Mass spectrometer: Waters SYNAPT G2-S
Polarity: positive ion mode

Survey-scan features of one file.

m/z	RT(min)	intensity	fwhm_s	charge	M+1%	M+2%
208.939	0.10	2.6e2	20	-	-	-
222.955	0.14	3.3e2	6	-	-	-
143.952	0.14	1.7e2	15	-	-	-
154.962	0.14	7.0e1	5	-	-	-
99.962	0.16	1.3e2	11	-	-	-
88.974	0.16	1.1e2	12	-	-	-
135.981	0.20	1.7e2	14	-	-	-
272.877	0.20	1.1e2	14	-	-	-
242.879	0.26	1.9e2	11	-	-	-
226.894	0.26	8.6e1	7	-	-	-
218.923	0.28	4.2e2	14	-	-	-
223.904	0.28	3.7e2	9	-	-	-
241.883	0.28	2.6e2	10	-	-	-
191.911	0.28	2.1e2	5	-	-	-
184.988	0.28	1.8e2	19	-	-	-
115.972	0.28	1.7e2	7	-	-	-
173.863	0.28	1.2e2	10	-	-	-
194.951	0.28	6.2e1	9	-	-	-
172.127	0.30	2.4e2	10	-	-	-
270.903	0.30	8.7e1	4	-	-	-
392.814	0.31	2.4e2	10	-	-	-
219.931	0.31	1.0e2	12	-	-	-
112.960	0.31	8.7e1	12	-	-	-
111.961	0.33	3.5e2	15	-	-	-
157.995	0.33	1.9e2	14	-	-	-
275.884	0.33	1.5e2	6	-	-	-
127.949	0.33	1.2e2	15	-	-	-
218.862	0.34	2.9e2	8	-	-	-
125.981	0.34	2.0e2	12	-	-	-
429.247	0.36	3.1e2	17	-	-	-
184.879	0.36	1.9e2	13	-	-	-
209.974	0.36	1.6e2	13	-	-	-
192.935	0.37	2.5e2	5	-	-	-
193.924	0.37	2.1e2	13	-	-	-
250.896	0.37	1.6e2	15	-	-	-
217.102	0.37	1.3e2	12	-	-	-
199.174	0.37	1.1e2	20	-	-	-
182.958	0.39	2.1e2	5	-	-	-
140.958	0.39	1.7e2	8	-	-	-
197.123	0.39	1.7e2	20	-	-	-
86.010	0.39	1.3e2	12	-	-	-
153.993	0.39	7.4e1	5	-	-	-
142.985	0.39	4.6e1	9	-	-	-
95.968	0.41	2.5e2	6	-	-	-
258.881	0.41	2.3e2	17	-	-	-
259.888	0.41	1.9e2	7	-	-	-
279.863	0.41	1.8e2	29	-	-	-
195.997	0.41	1.1e2	12	-	-	-
124.949	0.43	3.1e2	7	-	-	-
307.858	0.43	2.5e2	13	-	-	-
174.143	0.43	2.1e2	6	-	-	-
158.955	0.43	1.5e2	31	-	-	-
101.932	0.43	8.4e1	9	-	-	-
413.274	0.47	2.1e2	7	-	-	-
131.996	0.47	1.9e2	6	-	-	-
213.884	0.47	1.8e2	14	-	-	-
98.961	0.47	1.3e2	17	-	-	-
179.101	0.47	1.2e2	18	-	-	-
97.984	0.47	8.8e1	10	-	-	-
156.956	0.48	1.6e2	20	-	-	-
138.956	0.48	1.4e2	19	-	-	-
142.952	0.48	1.1e2	12	-	-	-
143.974	0.48	1.1e2	5	-	-	-
262.852	0.48	1.0e2	12	-	-	-
116.022	0.48	6.8e1	13	-	-	-
229.139	0.50	2.3e2	9	-	-	-
93.967	0.50	1.9e2	15	-	-	-
88.974	0.50	1.6e2	9	-	-	-
78.976	0.50	1.0e2	11	-	-	-
367.265	0.50	7.6e1	9	-	-	-
190.930	0.51	3.1e2	34	-	-	-
296.904	0.51	2.0e2	10	-	-	-
181.923	0.51	1.7e2	8	-	-	-
154.971	0.51	1.5e2	11	-	-	-
193.910	0.51	1.1e2	6	-	-	-
182.955	0.53	2.6e2	17	-	-	-
250.952	0.53	2.0e2	24	-	-	-
317.050	0.53	1.6e2	9	-	-	-
112.963	0.53	1.3e2	7	-	-	-
145.026	0.53	8.1e1	9	-	-	-
312.325	0.55	1.9e2	8	-	-	-
191.911	0.55	1.1e2	12	-	-	-
154.976	0.57	2.3e2	7	-	-	-
125.979	0.57	2.2e2	24	-	-	-
309.937	0.57	1.6e2	8	-	-	-
181.927	0.58	3.7e2	10	-	-	-
133.921	0.58	2.0e2	7	-	-	-
92.959	0.58	1.9e2	16	-	-	-
296.843	0.58	1.0e2	8	-	-	-
195.997	0.60	1.1e2	7	-	-	-
222.123	0.60	1.0e2	14	-	-	-
241.879	0.62	2.5e2	8	-	-	-
136.927	0.62	1.4e2	11	-	-	-
194.949	0.62	8.6e1	10	-	-	-
144.984	0.62	8.0e1	9	-	-	-
383.266	0.62	8.0e1	8	-	-	-
141.976	0.64	3.4e2	6	-	-	-
275.889	0.64	8.8e1	9	-	-	-
171.924	0.64	8.5e1	10	-	-	-
114.964	0.67	2.4e2	17	-	-	-
